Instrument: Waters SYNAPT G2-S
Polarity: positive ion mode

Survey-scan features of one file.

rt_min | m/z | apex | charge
1.99 | 201.129 | 1.5e3 | -
1.99 | 177.102 | 1.1e3 | -
1.99 | 253.104 | 5.9e2 | -
2.00 | 367.154 | 6.3e3 | -
2.00 | 162.055 | 4.8e3 | -
2.00 | 394.148 | 3.4e3 | -
2.00 | 178.087 | 3.2e3 | -
2.00 | 338.171 | 3.1e3 | -
2.00 | 243.134 | 2.9e3 | -
2.00 | 296.160 | 2.6e3 | -
2.00 | 132.081 | 2.3e3 | -
2.00 | 159.092 | 2.0e3 | -
2.00 | 360.153 | 1.9e3 | -
2.00 | 323.110 | 1.6e3 | -
2.00 | 252.160 | 1.5e3 | -
2.00 | 280.155 | 1.2e3 | -
2.00 | 170.061 | 1.2e3 | -
2.00 | 275.092 | 9.3e2 | -
2.00 | 328.118 | 8.0e2 | -
2.02 | 180.138 | 7.6e3 | -
2.02 | 109.101 | 7.1e3 | -
2.02 | 244.100 | 5.3e3 | -
2.02 | 151.112 | 4.1e3 | -
2.02 | 170.081 | 3.7e3 | -
2.02 | 123.117 | 3.2e3 | -
2.02 | 342.192 | 3.0e3 | -
2.02 | 103.054 | 1.9e3 | -
2.02 | 195.076 | 1.9e3 | -
2.02 | 427.193 | 1.6e3 | -
2.02 | 257.128 | 1.2e3 | -
2.02 | 341.120 | 8.1e2 | -
2.02 | 387.163 | 7.8e2 | -
2.02 | 822.551 | 4.4e2 | -
2.04 | 196.097 | 4.1e3 | -
2.04 | 236.091 | 3.2e3 | -
2.04 | 283.114 | 2.3e3 | -
2.04 | 206.082 | 1.9e3 | -
2.04 | 237.112 | 1.4e3 | -
2.04 | 213.112 | 1.1e3 | -
2.04 | 183.101 | 1.1e3 | -
